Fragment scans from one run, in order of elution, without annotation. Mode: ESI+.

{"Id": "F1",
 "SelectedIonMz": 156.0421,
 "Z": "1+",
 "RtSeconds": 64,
 "ions": [
  {"mz": 72.9375, "rel_int": 0.63},
  {"mz": 74.0966, "rel_int": 0.15},
  {"mz": 90.9478, "rel_int": 0.23},
  {"mz": 113.9637, "rel_int": 0.82},
  {"mz": 114.9658, "rel_int": 0.17},
  {"mz": 115.9639, "rel_int": 0.17},
  {"mz": 130.0630, "rel_int": 0.12},
  {"mz": 131.9742, "rel_int": 0.31},
  {"mz": 132.9764, "rel_int": 0.07},
  {"mz": 156.0423, "rel_int": 1.00}
]}

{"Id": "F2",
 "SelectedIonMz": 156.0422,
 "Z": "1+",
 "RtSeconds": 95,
 "ions": [
  {"mz": 72.9375, "rel_int": 0.48},
  {"mz": 74.0969, "rel_int": 0.12},
  {"mz": 77.9125, "rel_int": 0.05},
  {"mz": 90.9477, "rel_int": 0.20},
  {"mz": 113.9638, "rel_int": 0.76},
  {"mz": 114.9655, "rel_int": 0.09},
  {"mz": 115.9640, "rel_int": 0.12},
  {"mz": 130.0628, "rel_int": 0.15},
  {"mz": 131.9744, "rel_int": 0.22},
  {"mz": 156.0425, "rel_int": 1.00}
]}

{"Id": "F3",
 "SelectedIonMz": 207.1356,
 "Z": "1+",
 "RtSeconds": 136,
 "ions": [
  {"mz": 67.0469, "rel_int": 0.06},
  {"mz": 77.0650, "rel_int": 0.07},
  {"mz": 84.9601, "rel_int": 0.19},
  {"mz": 115.9641, "rel_int": 0.96},
  {"mz": 121.1016, "rel_int": 0.07},
  {"mz": 133.9747, "rel_int": 0.24},
  {"mz": 149.0597, "rel_int": 0.13},
  {"mz": 161.1316, "rel_int": 0.07},
  {"mz": 184.0015, "rel_int": 0.10},
  {"mz": 207.1359, "rel_int": 1.00}
]}

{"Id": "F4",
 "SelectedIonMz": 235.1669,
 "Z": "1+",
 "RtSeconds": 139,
 "ions": [
  {"mz": 57.0088, "rel_int": 0.04},
  {"mz": 69.0466, "rel_int": 0.04},
  {"mz": 74.8773, "rel_int": 0.04},
  {"mz": 90.0849, "rel_int": 0.04},
  {"mz": 177.0900, "rel_int": 0.04},
  {"mz": 235.1671, "rel_int": 1.00}
]}

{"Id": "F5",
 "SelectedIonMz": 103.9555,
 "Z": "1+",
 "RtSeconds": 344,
 "ions": [
  {"mz": 59.9082, "rel_int": 0.04},
  {"mz": 62.9295, "rel_int": 1.00},
  {"mz": 101.0217, "rel_int": 0.04}
]}

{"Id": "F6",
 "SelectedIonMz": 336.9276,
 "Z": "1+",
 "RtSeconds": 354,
 "ions": [
  {"mz": 64.9779, "rel_int": 1.00},
  {"mz": 149.0713, "rel_int": 0.05},
  {"mz": 172.0869, "rel_int": 0.03},
  {"mz": 200.9523, "rel_int": 0.14},
  {"mz": 213.1141, "rel_int": 0.06},
  {"mz": 295.1667, "rel_int": 0.03}
]}

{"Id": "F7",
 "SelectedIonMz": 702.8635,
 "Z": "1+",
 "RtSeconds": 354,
 "ions": [
  {"mz": 52.9929, "rel_int": 0.04},
  {"mz": 90.9767, "rel_int": 0.54},
  {"mz": 122.0440, "rel_int": 0.05},
  {"mz": 125.8710, "rel_int": 0.05},
  {"mz": 158.9646, "rel_int": 0.50},
  {"mz": 226.9519, "rel_int": 1.00},
  {"mz": 294.9373, "rel_int": 0.07},
  {"mz": 362.9269, "rel_int": 0.11},
  {"mz": 565.7313, "rel_int": 0.06}
]}

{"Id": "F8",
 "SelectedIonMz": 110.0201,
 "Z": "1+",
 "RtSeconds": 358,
 "ions": [
  {"mz": 69.0451, "rel_int": 0.06},
  {"mz": 72.9375, "rel_int": 0.04},
  {"mz": 77.9991, "rel_int": 0.16},
  {"mz": 87.0043, "rel_int": 1.00},
  {"mz": 88.0043, "rel_int": 0.08},
  {"mz": 93.0449, "rel_int": 0.03},
  {"mz": 96.0094, "rel_int": 0.09},
  {"mz": 97.0098, "rel_int": 0.04}
]}

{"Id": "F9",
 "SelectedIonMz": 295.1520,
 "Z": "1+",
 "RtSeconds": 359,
 "ions": [
  {"mz": 90.9768, "rel_int": 1.00},
  {"mz": 123.0419, "rel_int": 0.27},
  {"mz": 158.9644, "rel_int": 0.34},
  {"mz": 179.0681, "rel_int": 0.34},
  {"mz": 181.0839, "rel_int": 0.13},
  {"mz": 195.0996, "rel_int": 0.36},
  {"mz": 218.8680, "rel_int": 0.09},
  {"mz": 237.1105, "rel_int": 0.70},
  {"mz": 254.1408, "rel_int": 0.10},
  {"mz": 295.1529, "rel_int": 0.74}
]}

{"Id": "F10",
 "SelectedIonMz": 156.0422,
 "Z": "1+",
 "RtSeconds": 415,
 "ions": [
  {"mz": 72.9374, "rel_int": 0.77},
  {"mz": 73.9380, "rel_int": 0.08},
  {"mz": 74.0968, "rel_int": 0.15},
  {"mz": 90.9477, "rel_int": 0.28},
  {"mz": 113.9638, "rel_int": 1.00},
  {"mz": 114.9668, "rel_int": 0.09},
  {"mz": 115.9640, "rel_int": 0.15},
  {"mz": 130.0624, "rel_int": 0.07},
  {"mz": 131.9744, "rel_int": 0.42},
  {"mz": 156.0423, "rel_int": 0.85}
]}

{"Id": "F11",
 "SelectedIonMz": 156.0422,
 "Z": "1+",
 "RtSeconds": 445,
 "ions": [
  {"mz": 72.9375, "rel_int": 0.81},
  {"mz": 74.0968, "rel_int": 0.22},
  {"mz": 90.9477, "rel_int": 0.17},
  {"mz": 113.9638, "rel_int": 0.97},
  {"mz": 114.9655, "rel_int": 0.11},
  {"mz": 115.9646, "rel_int": 0.13},
  {"mz": 130.0629, "rel_int": 0.12},
  {"mz": 131.9740, "rel_int": 0.32},
  {"mz": 133.9753, "rel_int": 0.06},
  {"mz": 156.0421, "rel_int": 1.00}
]}

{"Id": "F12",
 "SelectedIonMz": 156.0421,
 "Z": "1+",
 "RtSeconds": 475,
 "ions": [
  {"mz": 72.0509, "rel_int": 0.05},
  {"mz": 72.9375, "rel_int": 0.47},
  {"mz": 74.0965, "rel_int": 0.13},
  {"mz": 90.9478, "rel_int": 0.18},
  {"mz": 113.9638, "rel_int": 0.82},
  {"mz": 114.9651, "rel_int": 0.09},
  {"mz": 115.9641, "rel_int": 0.10},
  {"mz": 130.0629, "rel_int": 0.08},
  {"mz": 131.9745, "rel_int": 0.20},
  {"mz": 156.0423, "rel_int": 1.00}
]}

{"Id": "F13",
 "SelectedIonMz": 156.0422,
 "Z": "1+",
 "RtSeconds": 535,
 "ions": [
  {"mz": 67.9566, "rel_int": 0.05},
  {"mz": 72.9375, "rel_int": 0.58},
  {"mz": 74.0967, "rel_int": 0.14},
  {"mz": 90.9478, "rel_int": 0.16},
  {"mz": 113.9639, "rel_int": 0.87},
  {"mz": 114.9658, "rel_int": 0.09},
  {"mz": 115.9639, "rel_int": 0.11},
  {"mz": 130.0630, "rel_int": 0.16},
  {"mz": 131.9745, "rel_int": 0.32},
  {"mz": 156.0425, "rel_int": 1.00}
]}

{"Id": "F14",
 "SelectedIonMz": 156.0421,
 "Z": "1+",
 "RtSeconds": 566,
 "ions": [
  {"mz": 72.9374, "rel_int": 0.56},
  {"mz": 73.9923, "rel_int": 0.06},
  {"mz": 74.0966, "rel_int": 0.19},
  {"mz": 90.9477, "rel_int": 0.22},
  {"mz": 113.9637, "rel_int": 0.85},
  {"mz": 115.9642, "rel_int": 0.11},
  {"mz": 130.0629, "rel_int": 0.13},
  {"mz": 131.9745, "rel_int": 0.20},
  {"mz": 156.0420, "rel_int": 1.00}
]}

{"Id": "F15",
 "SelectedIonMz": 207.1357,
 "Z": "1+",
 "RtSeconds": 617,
 "ions": [
  {"mz": 84.9599, "rel_int": 0.34},
  {"mz": 115.9643, "rel_int": 1.00},
  {"mz": 133.9746, "rel_int": 0.30},
  {"mz": 149.0600, "rel_int": 0.11},
  {"mz": 184.0009, "rel_int": 0.10},
  {"mz": 207.1362, "rel_int": 0.94}
]}

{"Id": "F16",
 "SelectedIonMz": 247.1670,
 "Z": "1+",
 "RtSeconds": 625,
 "ions": [
  {"mz": 67.9232, "rel_int": 0.07},
  {"mz": 72.9118, "rel_int": 0.09},
  {"mz": 72.9902, "rel_int": 0.07},
  {"mz": 124.0871, "rel_int": 1.00},
  {"mz": 247.1692, "rel_int": 0.16}
]}

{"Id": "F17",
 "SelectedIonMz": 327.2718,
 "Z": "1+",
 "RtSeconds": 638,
 "ions": [
  {"mz": 52.0447, "rel_int": 0.05},
  {"mz": 69.0701, "rel_int": 0.06},
  {"mz": 77.0056, "rel_int": 0.29},
  {"mz": 92.9382, "rel_int": 0.06},
  {"mz": 95.0160, "rel_int": 1.00},
  {"mz": 115.8945, "rel_int": 0.06},
  {"mz": 123.0419, "rel_int": 0.15},
  {"mz": 137.0576, "rel_int": 0.09},
  {"mz": 293.8615, "rel_int": 0.07}
]}

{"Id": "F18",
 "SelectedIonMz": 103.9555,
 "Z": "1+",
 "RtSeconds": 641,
 "ions": [
  {"mz": 58.0658, "rel_int": 0.06},
  {"mz": 62.9295, "rel_int": 1.00},
  {"mz": 75.0729, "rel_int": 0.04},
  {"mz": 80.9399, "rel_int": 0.04}
]}

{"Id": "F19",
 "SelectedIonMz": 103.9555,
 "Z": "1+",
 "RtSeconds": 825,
 "ions": [
  {"mz": 62.9295, "rel_int": 1.00},
  {"mz": 77.4059, "rel_int": 0.03},
  {"mz": 80.8129, "rel_int": 0.03},
  {"mz": 85.1613, "rel_int": 0.04}
]}

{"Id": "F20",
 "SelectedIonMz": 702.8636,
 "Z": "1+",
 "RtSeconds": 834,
 "ions": [
  {"mz": 90.9767, "rel_int": 0.56},
  {"mz": 158.9642, "rel_int": 0.61},
  {"mz": 226.9517, "rel_int": 1.00},
  {"mz": 294.9361, "rel_int": 0.06},
  {"mz": 326.8525, "rel_int": 0.05},
  {"mz": 362.9251, "rel_int": 0.07},
  {"mz": 400.0598, "rel_int": 0.06},
  {"mz": 406.8712, "rel_int": 0.06},
  {"mz": 631.3947, "rel_int": 0.06},
  {"mz": 638.2245, "rel_int": 0.06}
]}

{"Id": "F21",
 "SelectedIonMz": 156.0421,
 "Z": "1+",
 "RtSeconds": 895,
 "ions": [
  {"mz": 72.9375, "rel_int": 0.72},
  {"mz": 73.9379, "rel_int": 0.07},
  {"mz": 74.0967, "rel_int": 0.19},
  {"mz": 90.9476, "rel_int": 0.30},
  {"mz": 113.9638, "rel_int": 1.00},
  {"mz": 114.9660, "rel_int": 0.10},
  {"mz": 115.9644, "rel_int": 0.11},
  {"mz": 130.0630, "rel_int": 0.09},
  {"mz": 131.9742, "rel_int": 0.32},
  {"mz": 156.0423, "rel_int": 0.90}
]}

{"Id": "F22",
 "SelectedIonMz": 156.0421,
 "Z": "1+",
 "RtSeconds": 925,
 "ions": [
  {"mz": 72.9374, "rel_int": 0.55},
  {"mz": 73.9379, "rel_int": 0.07},
  {"mz": 74.0967, "rel_int": 0.16},
  {"mz": 90.9478, "rel_int": 0.23},
  {"mz": 113.9637, "rel_int": 1.00},
  {"mz": 114.9660, "rel_int": 0.12},
  {"mz": 115.9644, "rel_int": 0.13},
  {"mz": 130.0634, "rel_int": 0.16},
  {"mz": 131.9744, "rel_int": 0.34},
  {"mz": 156.0421, "rel_int": 0.92}
]}

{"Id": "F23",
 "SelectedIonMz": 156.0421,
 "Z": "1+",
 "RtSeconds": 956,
 "ions": [
  {"mz": 72.9374, "rel_int": 0.50},
  {"mz": 74.0967, "rel_int": 0.14},
  {"mz": 90.9477, "rel_int": 0.13},
  {"mz": 113.9638, "rel_int": 0.64},
  {"mz": 114.9650, "rel_int": 0.07},
  {"mz": 115.9641, "rel_int": 0.11},
  {"mz": 130.0630, "rel_int": 0.16},
  {"mz": 131.9744, "rel_int": 0.24},
  {"mz": 137.8487, "rel_int": 0.05},
  {"mz": 156.0422, "rel_int": 1.00}
]}

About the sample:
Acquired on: Q Exactive
Run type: blank
Method: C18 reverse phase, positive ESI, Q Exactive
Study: SD Zoo - Rhino fecal samples 2019
Repository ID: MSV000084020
